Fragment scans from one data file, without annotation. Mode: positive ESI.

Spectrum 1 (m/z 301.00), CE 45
151.0980 14 / 177.1140 12 / 191.1300 13 / 192.1250 49 / 204.1250 12 / 217.1200 36 / 218.1410 46 / 242.1400 15 / 243.1360 12 / 255.1570 33 / 257.1520 29 / 258.1360 14 / 258.1480 52 / 258.1720 19 / 259.1310 15 / 259.1670 39 / 259.8720 100 / 260.1630 13 / 277.8820 53 / 283.1300 13 / 283.1670 34 / 284.1620 14

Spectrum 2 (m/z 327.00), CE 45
184.2060 5 / 186.2220 100 / 187.2250 10

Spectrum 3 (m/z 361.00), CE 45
129.0180 14 / 149.0230 6 / 185.0810 46 / 205.0870 1 / 259.1540 100 / 276.0530 7 / 279.1590 2 / 314.9010 1 / 316.7970 1 / 317.8050 1

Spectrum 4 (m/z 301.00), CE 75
153.0190 9 / 229.0500 12 / 257.0450 7 / 258.0530 100 / 259.0560 4 / 286.0480 19 / 287.0510 1

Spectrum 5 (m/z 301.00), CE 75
83.0600 15 / 93.0450 21 / 94.0650 27 / 95.0600 30 / 97.0760 17 / 98.0710 14 / 107.0610 23 / 108.0560 17 / 109.0760 40 / 110.0710 100 / 119.0610 38 / 122.0720 22 / 123.0670 15 / 123.0920 15 / 124.0870 18 / 133.0770 18 / 134.0720 30 / 136.0870 36 / 148.0870 16 / 149.0830 19 / 150.1030 14 / 175.0980 15

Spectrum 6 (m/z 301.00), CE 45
286.0480 100 / 287.0510 2

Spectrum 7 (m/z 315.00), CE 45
255.8690 6 / 270.0260 3 / 270.8090 28 / 271.8090 5 / 272.1260 3 / 272.1630 5 / 272.8800 10 / 273.1460 4 / 273.8800 44 / 286.8040 39 / 287.8040 5 / 290.8900 7 / 291.8910 32 / 295.8950 14 / 296.1260 3 / 296.8960 100 / 297.1110 4 / 297.1470 4 / 298.1300 4 / 298.1430 5 / 304.8140 9 / 309.9010 8

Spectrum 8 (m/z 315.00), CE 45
168.9200 57 / 177.1140 20 / 181.1020 19 / 205.1460 19 / 206.1410 26 / 230.1400 29 / 231.1360 20 / 232.1570 19 / 255.1570 48 / 270.0250 64 / 270.8080 73 / 270.9390 89 / 271.1660 29 / 272.1510 19 / 272.1630 36 / 273.1450 24 / 273.1830 27 / 286.8030 100 / 296.8960 46 / 297.1450 22 / 297.1820 22 / 298.1780 26

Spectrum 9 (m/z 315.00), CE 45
187.1120 100 / 226.0660 2 / 227.0690 5 / 227.1440 3 / 227.1810 1 / 228.0710 2 / 255.1590 1 / 269.1910 13 / 269.2680 1 / 270.0260 2 / 273.0750 1 / 273.1500 1 / 273.8000 1 / 273.8820 1 / 286.8030 1 / 288.0370 1 / 296.8980 3 / 297.1690 1 / 297.2440 2

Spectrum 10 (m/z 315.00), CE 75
72.9370 17 / 91.0540 100 / 94.0650 20 / 95.0600 39 / 97.0760 18 / 105.0450 21 / 107.0600 24 / 109.0760 43 / 110.0720 45 / 111.0790 21 / 121.0760 21 / 122.0710 23 / 124.0870 23 / 132.0560 17 / 134.0710 20 / 136.0870 17 / 178.8930 17 / 180.8890 32 / 194.9050 29 / 204.8890 81 / 205.8900 19 / 208.8840 52

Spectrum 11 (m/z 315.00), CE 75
86.0970 36 / 90.9480 17 / 91.0540 49 / 93.0700 16 / 105.0700 15 / 115.0540 21 / 117.0700 88 / 128.0620 16 / 129.0700 32 / 131.0860 31 / 143.0860 31 / 145.0650 47 / 145.1010 14 / 147.0810 24 / 157.0660 47 / 159.1170 20 / 171.0810 98 / 173.0970 20 / 187.1120 100 / 199.1120 17 / 211.1120 14 / 213.1280 24

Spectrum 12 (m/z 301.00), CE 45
286.0480 100 / 287.0510 2

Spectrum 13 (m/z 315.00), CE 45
168.9200 47 / 173.0790 20 / 181.1020 28 / 230.1410 19 / 255.1570 56 / 257.1520 16 / 270.0250 48 / 270.8080 44 / 270.9390 100 / 271.1680 19 / 272.1510 21 / 272.1630 32 / 273.1470 16 / 273.1840 20 / 273.8810 27 / 273.9040 23 / 286.8040 77 / 296.8960 44 / 297.1470 17 / 297.1830 26 / 298.1780 29 / 304.8140 25

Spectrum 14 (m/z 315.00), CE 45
92.9290 24 / 97.9660 21 / 121.0450 25 / 133.0370 21 / 145.9440 22 / 148.8820 24 / 161.1170 22 / 214.7750 22 / 227.2540 24 / 249.0340 23 / 251.0970 51 / 252.0370 71 / 255.8730 34 / 270.0250 89 / 270.0470 100 / 273.8570 46 / 274.8920 59 / 278.1480 24 / 278.7490 27 / 288.0370 29 / 296.8970 76 / 297.0860 39

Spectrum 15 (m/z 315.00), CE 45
100.9510 11 / 106.0650 17 / 139.8230 11 / 144.8180 15 / 181.1010 51 / 186.8970 10 / 187.0750 65 / 198.1280 20 / 247.2440 12 / 252.0380 36 / 253.0400 10 / 258.0500 16 / 258.9700 16 / 261.2400 10 / 265.1190 10 / 269.1540 27 / 269.1760 10 / 270.0260 18 / 270.0480 32 / 274.0500 19 / 296.8960 33 / 297.1680 100

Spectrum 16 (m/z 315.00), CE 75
80.0500 28 / 91.0540 67 / 93.0450 24 / 95.0600 53 / 97.0760 30 / 105.0450 29 / 107.0610 27 / 109.0760 61 / 110.0710 100 / 111.0920 29 / 112.0870 24 / 119.0610 25 / 122.0710 42 / 123.0920 32 / 124.0870 25 / 133.0760 24 / 134.0720 31 / 135.0670 27 / 136.0870 33 / 162.1030 28 / 204.8890 63 / 208.8840 43

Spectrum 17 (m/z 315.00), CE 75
86.0970 27 / 91.0540 44 / 95.0860 11 / 105.0700 17 / 115.0550 19 / 117.0700 56 / 128.0620 24 / 129.0700 43 / 131.0860 30 / 140.9980 11 / 143.0860 19 / 145.0650 31 / 145.1010 10 / 147.0810 18 / 157.0650 31 / 159.1170 21 / 171.0810 75 / 172.0890 17 / 173.0970 14 / 187.1120 100 / 199.1120 19 / 213.1280 18

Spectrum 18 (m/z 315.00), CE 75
91.0550 25 / 115.0540 63 / 116.0630 33 / 126.0470 43 / 131.0500 25 / 144.0570 65 / 153.0190 43 / 155.0500 28 / 171.0450 65 / 179.9730 51 / 181.9680 35 / 183.9820 28 / 200.0480 29 / 201.9930 32 / 203.0350 57 / 216.0420 71 / 245.0450 73 / 258.0560 24 / 294.9760 27 / 296.9720 30 / 301.0560 100 / 301.0760 45

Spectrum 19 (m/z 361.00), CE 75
212.0260 10 / 223.0180 15 / 229.0290 11 / 239.0130 55 / 240.0200 11 / 247.0180 11 / 252.9930 13 / 263.0130 49 / 264.0170 23 / 265.0290 18 / 268.0160 18 / 276.0200 13 / 277.0300 17 / 278.0330 13 / 279.0080 100 / 280.0110 17 / 292.0170 11 / 293.0240 87 / 294.0280 14 / 303.0090 13 / 305.0240 17 / 321.0200 16

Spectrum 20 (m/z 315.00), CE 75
79.0540 5 / 91.0540 25 / 101.9500 16 / 119.9600 9 / 141.0000 5 / 141.0710 5 / 153.0190 14 / 182.1010 5 / 198.8720 5 / 226.0570 5 / 242.0580 15 / 250.1070 7 / 253.0500 10 / 254.0570 5 / 258.0470 7 / 269.0460 9 / 271.0600 29 / 272.0640 10 / 281.8600 8 / 297.0400 13 / 299.0560 100 / 300.0590 15

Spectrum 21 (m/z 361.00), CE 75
65.0890 4 / 68.9970 100 / 87.0080 48 / 88.0080 4 / 91.0540 8 / 98.0480 4 / 100.0230 4 / 111.0080 81 / 116.9640 5 / 129.0180 90 / 139.0030 36 / 143.0000 4 / 146.1860 4 / 150.9840 7 / 155.8450 4 / 161.8700 4 / 163.8070 4 / 184.2110 4 / 217.8730 4 / 256.7150 4 / 304.1050 7 / 336.1040 4

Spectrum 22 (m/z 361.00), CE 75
85.9170 19 / 93.9790 18 / 94.0820 21 / 104.8580 20 / 145.1310 19 / 161.0230 21 / 164.1800 21 / 174.9850 100 / 184.9700 49 / 185.8820 20 / 208.0380 21 / 212.1390 19 / 266.8740 57 / 270.0500 20 / 284.8830 22 / 295.6990 20 / 298.2880 20 / 314.3110 21 / 330.0420 19 / 351.7400 21 / 354.1950 20 / 359.1240 20

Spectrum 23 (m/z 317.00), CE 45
97.0280 11 / 122.0810 6 / 136.0620 96 / 137.0590 3 / 137.0650 10 / 138.0680 2 / 145.0120 2 / 157.0330 3 / 166.9950 33 / 181.0330 5 / 238.9250 3 / 238.9800 94 / 245.0090 11 / 252.0840 62 / 253.0870 7 / 254.0820 2 / 258.0400 7 / 270.9880 100 / 284.0560 8 / 288.9990 15 / 298.0750 40 / 299.0800 6

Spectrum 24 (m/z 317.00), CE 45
139.0750 1 / 151.0750 3 / 153.0180 68 / 165.0910 18 / 171.0290 1 / 179.0340 64 / 191.0700 100 / 275.0920 2 / 299.0920 14

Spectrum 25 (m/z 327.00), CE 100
72.9370 34 / 90.9470 38 / 97.9950 22 / 98.9840 41 / 103.9770 23 / 137.0110 100 / 155.0220 24 / 157.0320 57 / 210.8990 21

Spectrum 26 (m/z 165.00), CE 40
121.0650 7 / 123.0440 61 / 147.0440 100

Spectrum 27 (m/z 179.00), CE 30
137.0600 49 / 147.0440 100

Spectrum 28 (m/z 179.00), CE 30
97.0760 4 / 110.0710 5 / 111.0920 7 / 114.9590 6 / 119.0850 27 / 121.0650 16 / 122.0710 5 / 136.0870 29 / 137.0820 100 / 137.1070 9 / 137.9640 31 / 137.9750 15 / 138.0660 9 / 138.1030 22 / 151.0980 7 / 152.0820 6 / 152.1180 6 / 155.9850 7 / 161.0820 14 / 161.0960 24 / 161.1330 5 / 162.1030 17

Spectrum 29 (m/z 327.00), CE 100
98.9840 100 / 134.0710 80 / 140.9980 71 / 214.0810 85 / 214.0910 85

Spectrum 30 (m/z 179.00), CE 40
97.0650 1 / 119.0850 9 / 121.0650 5 / 137.0600 48 / 137.9640 3 / 147.0440 100 / 161.0960 7 / 161.1320 2
